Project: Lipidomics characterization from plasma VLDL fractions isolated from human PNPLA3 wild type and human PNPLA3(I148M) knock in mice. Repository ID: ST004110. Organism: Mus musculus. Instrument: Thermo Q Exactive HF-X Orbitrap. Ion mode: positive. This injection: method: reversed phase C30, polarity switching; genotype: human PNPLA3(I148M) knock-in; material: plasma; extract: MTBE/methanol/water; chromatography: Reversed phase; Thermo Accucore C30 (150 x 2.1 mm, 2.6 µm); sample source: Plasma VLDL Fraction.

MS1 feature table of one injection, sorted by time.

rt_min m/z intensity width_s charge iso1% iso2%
14.71 1004.8453 1.7e5 11 - - -
14.71 277.2022 1.7e5 8 - - -
14.71 794.5696 1.6e5 3 - - -
14.71 557.4463 1.6e5 71 - - -
14.71 707.4919 1.5e5 7 - - -
14.72 241.1294 2.2e5 22 - - -
14.72 751.6333 1.7e5 9 - - -
14.72 601.4723 1.5e5 42 - - -
14.74 684.5571 2.5e5 5 1 61 -
14.74 393.3338 1.7e5 71 - - -
14.74 280.1762 1.6e5 19 - - -
14.75 560.5251 2.1e5 17 - - -
14.75 230.2479 2.1e5 171 - - -
14.79 252.1811 1.5e5 60 - - -
14.81 257.1607 1.7e5 28 - - -
14.82 771.6399 3.0e5 9 1 52 -
14.87 822.6365 6.2e5 20 1 58 -
14.87 749.5887 2.0e5 10 - - -
14.87 766.5369 1.6e5 6 - - -
14.87 522.5081 1.5e5 56 - - -
14.90 824.6157 7.4e5 14 1 53 -
14.90 752.5594 1.8e5 17 - - -
14.90 717.6146 1.5e5 45 - - -
14.91 846.6386 2.0e5 9 - - -
14.91 257.1723 1.6e5 291 - - -
14.93 214.2166 5.6e5 404 - - -
14.93 718.5761 5.4e5 13 1 44 -
14.93 745.6227 2.9e5 12 1 62 -
14.93 208.0394 2.5e5 220 - - -
14.93 532.5305 1.9e5 19 - - -
14.94 748.5864 3.8e5 12 - - -
14.94 839.6353 3.7e5 14 - - -
14.94 802.5754 2.2e5 6 - - -
14.94 862.6327 2.1e5 11 1 67 -
14.94 213.1710 1.5e5 132 - - -
14.96 744.5913 5.7e5 13 1 38 -
14.96 542.4271 1.5e5 17 - - -
15.00 267.1570 1.6e5 111 - - -
15.00 274.2015 1.6e5 71 - - -
15.00 665.6000 1.5e5 18 - - -
15.01 785.2334 2.9e5 7 1 69 71
15.01 203.1558 2.2e5 10 - - -
15.01 203.4006 1.8e5 9 - - -
15.01 224.1501 1.6e5 223 - - -
15.01 761.6742 1.5e5 22 - - -
15.03 812.7069 2.2e5 10 - - -
15.03 222.1348 1.5e5 11 - - -
15.03 420.3320 1.5e5 26 - - -
15.04 365.1359 5.1e5 331 - - -
15.04 798.5420 3.0e5 8 - - -
15.04 283.2129 1.5e5 38 - - -
15.06 203.1498 4.0e5 12 - - -
15.06 797.6583 3.3e5 9 1 57 -
15.06 329.1934 1.7e5 66 - - -
15.06 381.1496 1.6e5 64 - - -
15.06 323.1455 1.6e5 41 - - -
15.06 343.1539 1.6e5 174 - - -
15.06 339.2141 1.6e5 25 - - -
15.12 802.6239 1.7e5 13 - - -
15.12 513.4199 1.7e5 60 - - -
15.16 660.5578 3.3e5 7 - - -
15.18 794.6067 9.0e5 13 1 47 -
15.20 790.6158 3.5e5 14 1 50 -
15.20 288.9219 2.2e5 136 - - -
15.20 245.1721 1.6e5 56 - - -
15.25 703.5407 1.5e5 139 - - -
15.27 770.5703 2.9e5 8 - - -
15.27 369.2978 1.8e5 68 - - -
15.27 405.1257 1.6e5 35 - - -
15.31 772.6212 3.6e5 20 1 61 -
15.31 276.1191 3.1e5 303 - - -
15.31 311.1827 1.8e5 64 - - -
15.33 315.1226 1.6e5 101 - - -
15.34 800.5573 1.9e5 5 1 61 -
15.40 241.2023 3.3e5 345 - - -
15.40 823.6410 1.5e5 24 - - -
15.45 770.6064 2.4e5 13 - - -
15.51 497.4248 1.6e5 69 - - -
15.51 452.3583 1.5e5 40 - - -
15.53 338.1080 1.8e5 196 - - -
15.56 610.5418 1.7e5 5 - - -
15.56 337.1379 1.5e5 35 - - -
15.57 636.5574 5.2e5 6 1 39 -
15.60 1033.8895 2.2e5 14 1 76 -
15.60 807.6360 1.5e5 8 - - -
15.62 1011.9073 2.8e5 13 1 76 51
15.62 766.6124 2.1e5 18 1 59 -
15.66 614.5510 5.2e5 7 1 46 -
15.66 636.5326 4.4e5 6 1 41 -
15.69 343.2244 1.6e5 8 - - -
15.72 728.5596 6.6e5 8 1 50 -
15.73 453.3254 1.9e5 156 - - -
15.75 313.1982 1.7e5 67 - - -
15.75 266.1967 1.6e5 71 - - -
15.76 643.6103 1.6e5 9 - - -
15.76 297.2035 1.6e5 136 - - -
15.78 773.6259 7.7e5 14 1 28 -
15.78 658.6254 5.3e5 12 1 39 -
15.79 663.5805 7.1e5 12 1 43 -
15.79 621.6297 2.4e5 11 - - -
15.79 1042.9275 1.8e5 30 - - -
15.79 251.2231 1.7e5 44 - - -
15.79 331.2092 1.5e5 41 - - -
15.81 780.5911 3.8e5 7 - - -
15.82 641.5987 4.5e5 9 - - -
15.82 746.6596 2.5e5 16 - - -
15.82 725.6886 2.4e5 18 1 51 -
15.82 740.5786 2.1e5 37 - - -
15.82 1027.9132 2.0e5 11 - - -
15.84 225.0654 1.7e5 12 - - -
15.84 1021.8326 1.6e5 15 - - -
15.84 546.2858 1.6e5 4 - - -
15.84 743.6782 1.5e5 16 - - -
15.85 833.6512 4.8e5 10 1 59 -
15.85 759.6735 2.8e5 16 - - -
15.87 256.0869 1.5e5 23 - - -
15.88 826.6326 4.1e5 11 1 66 -
15.88 360.1805 2.4e5 121 - - -
15.88 751.6335 2.3e5 29 - - -
15.88 535.5025 2.0e5 193 - - -
15.88 409.2549 1.8e5 14 - - -
15.88 1072.9441 1.6e5 8 - - -
15.88 814.7161 1.6e5 20 - - -
15.88 204.1595 1.6e5 122 - - -
15.90 337.1045 7.5e5 341 - - -
15.91 745.6568 4.9e5 19 - - -
15.91 346.3331 3.0e5 6 - - -
15.91 747.5234 2.5e5 17 1 70 -
15.91 786.6889 2.4e5 15 - - -
15.91 730.6631 2.0e5 14 - - -
15.91 726.6116 1.8e5 19 - - -
15.91 262.1132 1.7e5 138 - - -
15.93 211.1178 7.2e5 460 - - -
15.93 299.2581 3.3e5 7 - - -
15.93 570.5474 2.9e5 6 - - -
15.94 782.6519 1.7e5 4 - - -
15.97 590.5513 4.0e5 6 - - -
15.97 612.5328 3.2e5 5 1 40 -
15.97 430.3643 1.6e5 13 - - -
15.98 252.1811 1.8e5 143 - - -
16.00 295.2129 1.6e5 75 - - -
16.01 637.6250 1.5e5 18 - - -
16.03 578.6603 1.7e5 5 - - -
16.04 202.1381 1.9e5 61 - - -
16.04 337.1378 1.6e5 33 - - -
16.06 746.5662 3.9e5 15 1 35 -
16.06 756.6360 1.6e5 5 - - -
16.09 719.6507 1.5e5 96 - - -
16.12 798.6376 1.7e5 14 - - -
16.13 808.6692 1.9e5 4 - - -
16.13 384.3473 1.7e5 76 - - -
16.15 885.2681 2.5e5 5 1 80 71
16.16 565.5673 6.0e5 10 1 41 -
16.16 859.2523 4.9e5 6 1 71 60
16.16 587.5496 4.9e5 10 - - -
16.16 668.6180 1.6e5 42 - - -
16.16 522.5079 1.5e5 32 - - -
16.17 903.2791 2.0e5 4 1 83 -
16.17 245.1721 1.5e5 67 - - -
16.31 263.1867 1.5e5 8 - - -
16.32 831.6979 1.7e5 6 - - -
16.43 846.6384 4.2e5 12 1 48 -
16.44 830.6069 2.7e5 7 1 49 -
16.44 780.5908 2.0e5 8 - - -
16.46 588.5568 2.9e5 11 - - -
16.47 874.6693 1.7e5 13 - - -
16.49 505.5096 4.6e5 180 1 39 -
16.49 506.4728 3.6e5 15 1 45 -
16.50 824.6539 1.7e5 12 - - -
16.50 716.5527 1.6e5 41 - - -
16.55 214.0499 2.0e5 216 - - -
16.56 274.2015 1.7e5 29 - - -
16.56 405.1257 1.5e5 52 - - -
16.58 802.6329 7.9e5 13 1 47 -
16.58 337.1379 1.7e5 21 - - -
16.58 283.1874 1.6e5 75 - - -
16.59 648.5719 3.7e5 7 1 48 -
16.59 840.6482 3.2e5 12 1 51 -
16.59 610.5195 1.6e5 10 - - -
16.61 665.5999 1.7e5 9 - - -
16.61 719.6508 1.7e5 24 - - -
16.65 849.6574 3.5e5 11 - - -
16.68 782.6067 4.2e5 8 1 45 -
16.70 848.6542 6.7e5 14 - - -
16.70 638.5728 1.8e5 5 - - -
16.71 822.6387 2.1e5 12 1 62 -
16.71 372.2803 1.6e5 23 - - -
16.76 210.1795 2.2e5 361 - - -
16.79 255.1061 3.9e5 61 - - -
16.80 850.6682 2.9e5 15 1 59 -
16.80 748.6223 2.3e5 17 1 58 -
16.83 774.6367 5.5e5 14 1 54 -
16.83 378.3209 1.5e5 7 - - -
16.85 226.1743 5.4e5 357 - - -
16.85 231.1350 1.7e5 58 - - -
16.85 689.6437 1.6e5 21 - - -
16.85 414.2698 1.6e5 65 - - -
16.86 295.2243 1.5e5 15 - - -
16.90 241.1295 1.7e5 114 - - -
16.92 751.6328 2.2e5 31 - - -
16.94 1021.8329 1.8e5 9 - - -
16.94 265.0035 1.6e5 172 - - -
16.94 323.1826 1.5e5 221 - - -
16.95 723.5223 2.0e5 14 - - -
16.95 266.1966 1.5e5 69 - - -
16.95 313.1619 1.5e5 98 - - -
16.97 825.6566 4.8e5 12 - - -
16.97 732.5907 4.6e5 7 1 39 -
16.97 808.6211 3.4e5 8 - - -
16.97 743.6789 2.6e5 19 - - -
16.97 959.2873 2.6e5 5 1 86 90
16.97 725.6882 2.4e5 21 - - -
16.97 203.6674 2.3e5 8 - - -
16.97 770.6900 2.2e5 33 - - -
16.97 226.0992 2.1e5 133 - - -
16.97 1072.9432 2.0e5 10 - - -
16.97 875.7566 1.8e5 19 - - -
16.97 765.7199 1.7e5 6 - - -
16.97 203.6734 1.6e5 8 - - -
16.97 637.6248 1.6e5 36 - - -
16.97 1000.9023 1.5e5 27 - - -
16.97 936.2697 1.5e5 3 - - -
16.98 759.6733 4.4e5 9 - - -
16.98 203.4167 4.3e5 10 - - -
16.98 786.6848 3.9e5 22 - - -
16.98 203.4228 3.3e5 9 - - -
16.98 577.5681 2.9e5 141 1 58 -
16.98 747.5238 2.3e5 20 - - -
16.98 1027.9140 2.1e5 17 1 77 -
16.98 977.2984 2.0e5 6 1 76 -
16.98 740.5785 1.9e5 34 - - -
16.98 761.6741 1.8e5 26 - - -
16.98 293.1722 1.6e5 30 - - -
16.98 225.0654 1.5e5 13 - - -
16.98 302.2339 1.5e5 7 - - -
16.99 745.6563 7.0e5 9 1 46 -
16.99 933.2712 2.9e5 5 1 90 -
16.99 311.1447 1.5e5 26 - - -
17.01 744.6738 2.3e5 96 - - -
17.01 1042.9297 2.3e5 6 - - -
17.01 1071.9401 2.1e5 39 - - -
17.01 785.6888 2.1e5 8 - - -
17.01 452.3583 1.9e5 259 - - -
17.01 224.9242 1.9e5 32 - - -
17.01 1008.8669 1.8e5 12 - - -
17.01 522.5078 1.7e5 42 - - -
17.01 409.2549 1.7e5 27 - - -
17.01 333.2397 1.6e5 88 - - -
17.02 824.6531 9.1e5 12 - - -
17.02 679.5756 6.5e5 257 - - -
17.02 665.5997 1.6e5 14 - - -
17.02 766.7175 1.6e5 38 - - -
17.04 826.6673 3.6e5 12 1 47 -
17.04 679.6351 1.8e5 43 - - -
17.04 748.5234 1.7e5 9 - - -
17.05 816.6485 8.8e5 17 1 55 14
17.05 218.1081 1.6e5 133 - - -
17.07 240.1453 1.9e5 246 - - -
17.08 421.3520 1.6e5 95 - - -
17.10 369.3515 6.5e5 13 1 30 -
17.10 729.6892 2.9e5 7 - - -
17.10 558.4887 2.8e5 11 - - -
17.10 754.6961 2.3e5 10 - - -
17.10 756.5900 2.2e5 8 - - -
17.10 782.7249 1.8e5 7 - - -
17.10 728.6785 1.7e5 4 - - -
17.11 961.8318 5.9e5 7 1 56 -
17.11 939.8499 4.3e5 7 1 74 -
17.11 713.6631 4.1e5 15 1 36 -
17.11 727.6826 2.2e5 8 - - -
17.11 843.7667 1.8e5 5 - - -
17.11 323.2190 1.5e5 6 - - -
17.13 790.6326 8.6e5 11 1 54 -
17.13 563.4438 3.4e5 11 - - -
17.13 737.7245 1.7e5 5 - - -
17.13 919.8806 1.5e5 4 - - -
17.14 552.4780 4.8e5 12 1 37 -
17.16 221.1759 1.9e5 280 - - -
17.16 808.6222 1.5e5 5 - - -
17.17 705.5914 2.5e5 46 - - -
17.17 832.6630 2.2e5 5 - - -
17.17 798.7208 1.7e5 19 - - -
17.18 680.5790 3.4e5 104 - - -
17.18 243.1564 2.4e5 348 - - -
17.18 549.4845 2.0e5 16 - - -
17.18 384.3473 2.0e5 43 - - -
17.18 372.2801 1.7e5 43 - - -
17.18 689.6437 1.5e5 5 - - -
17.20 809.6524 7.7e5 10 1 41 -
17.20 705.6390 5.4e5 100 - - -
17.20 748.5226 1.6e5 18 - - -
17.21 800.6530 7.0e5 13 1 55 -
17.21 319.2843 2.0e5 204 - - -
17.21 297.2035 1.5e5 53 - - -
17.23 246.1014 6.5e5 465 - - -
17.23 265.1323 1.5e5 9 - - -
17.29 240.1530 1.7e5 25 - - -
17.29 267.1569 1.6e5 170 - - -
17.29 503.4938 1.5e5 42 - - -
17.30 758.6064 8.8e5 7 1 57 -
17.33 226.0121 1.6e5 43 - - -
17.35 806.6482 2.7e5 6 - - -
17.35 369.2977 2.3e5 204 - - -
17.35 766.6559 1.9e5 4 - - -
17.35 407.3350 1.7e5 7 - - -
17.35 542.4268 1.6e5 58 - - -
17.35 245.1361 1.5e5 13 - - -
17.36 456.4201 2.2e5 11 - - -
17.45 221.1012 1.5e5 74 - - -
17.48 593.5985 2.6e5 8 1 48 -
17.48 615.5808 2.3e5 7 - - -
17.54 337.1379 1.6e5 47 - - -
17.54 564.5362 1.6e5 54 - - -
17.55 827.7028 1.9e5 11 - - -
17.58 323.2190 1.7e5 75 - - -
17.59 343.2243 1.9e5 143 - - -
17.61 1009.2895 1.9e5 4 - - -
17.61 842.6644 1.9e5 11 - - -
17.61 1051.3171 1.8e5 4 - - -
17.61 1007.2900 1.8e5 4 - - -
17.61 1033.3055 1.8e5 5 1 88 96
17.62 295.2128 1.6e5 96 - - -
17.65 961.8317 8.4e5 7 1 69 25
17.65 939.8494 7.3e5 7 1 65 -
17.65 956.8765 1.8e5 5 - - -
17.67 919.8811 1.8e5 5 - - -
17.67 293.1721 1.7e5 71 - - -
17.70 339.2140 1.5e5 126 - - -
17.71 503.4938 1.6e5 42 - - -
17.76 676.6030 2.9e5 8 1 54 -
17.76 294.9388 1.8e5 161 - - -
17.80 297.1671 1.6e5 133 - - -
17.81 563.5336 4.2e5 96 - - -
17.81 810.6384 2.5e5 6 - - -
17.81 823.6677 2.0e5 8 - - -
17.83 828.6852 1.5e5 11 - - -
17.83 542.4268 1.5e5 14 - - -
17.86 272.9697 1.5e5 25 - - -
17.89 277.0693 2.6e5 182 - - -
17.89 414.2698 1.8e5 151 - - -
17.89 313.1619 1.7e5 55 - - -
17.90 798.6831 2.7e5 6 1 62 -
17.90 689.6433 1.5e5 35 - - -
17.92 213.1096 3.5e5 315 - - -
17.92 1026.9346 1.9e5 8 - - -
17.95 744.5933 2.5e5 4 - - -
17.95 1011.9174 1.6e5 5 - - -
17.96 1055.9454 4.3e5 8 1 79 30
17.98 630.6188 4.6e5 6 1 55 -
17.99 670.6103 6.6e5 6 1 41 -
17.99 231.1351 1.8e5 75 - - -
17.99 420.3320 1.5e5 23 - - -
18.01 219.0859 1.5e5 54 - - -
18.01 262.1132 1.5e5 93 - - -
18.02 408.3323 1.5e5 103 - - -
18.07 760.6224 2.9e5 8 1 55 -
18.13 534.5444 1.9e5 156 - - -
18.13 437.1933 1.8e5 92 - - -
18.13 1125.3347 1.6e5 3 - - -
18.14 719.6469 4.0e5 11 1 54 -
18.14 714.6883 2.9e5 6 - - -
18.17 644.5956 6.8e5 5 1 38 -
18.17 604.6032 4.3e5 6 - - -
18.18 605.6002 3.0e5 56 1 39 -
18.18 288.9219 1.8e5 72 - - -
18.18 268.1021 1.5e5 97 - - -
18.20 852.6849 1.7e5 12 - - -
18.21 533.5410 4.1e5 155 - - -
18.21 457.2773 2.1e5 318 - - -
18.23 432.2807 1.8e5 141 - - -
18.23 230.1752 1.8e5 15 - - -
18.24 679.6354 1.5e5 58 - - -
18.26 215.1755 1.7e5 96 - - -
18.30 243.0194 1.5e5 35 - - -
18.32 837.6828 3.6e5 11 1 65 -
18.33 688.6401 5.3e5 417 1 30 -
18.33 751.6328 1.6e5 25 - - -
18.33 227.2118 1.5e5 86 - - -
18.35 812.6981 6.9e5 6 1 54 26
18.35 759.6729 2.0e5 15 - - -
18.35 740.5783 1.6e5 13 - - -
18.36 204.1595 1.9e5 110 - - -
18.36 828.6854 1.6e5 7 - - -
18.38 648.6291 1.9e5 5 - - -
18.38 761.6723 1.7e5 14 - - -
18.39 209.1649 1.6e5 65 - - -
18.40 665.5994 1.6e5 32 - - -
18.42 293.2087 1.5e5 21 - - -
18.46 1026.9315 3.2e5 7 1 84 -
18.46 1052.9479 2.2e5 5 1 93 -
18.48 1055.9448 6.3e5 8 1 74 26
18.48 1011.9182 2.4e5 8 1 82 -
18.48 224.9223 1.5e5 49 - - -
18.54 257.1360 1.6e5 132 - - -
18.55 542.4268 1.8e5 110 - - -
18.58 692.6153 1.5e5 19 - - -
18.59 862.6930 1.6e5 9 - - -
18.66 636.6296 5.1e5 7 1 53 -
18.66 618.6184 1.5e5 4 - - -
18.67 323.1826 1.6e5 55 - - -
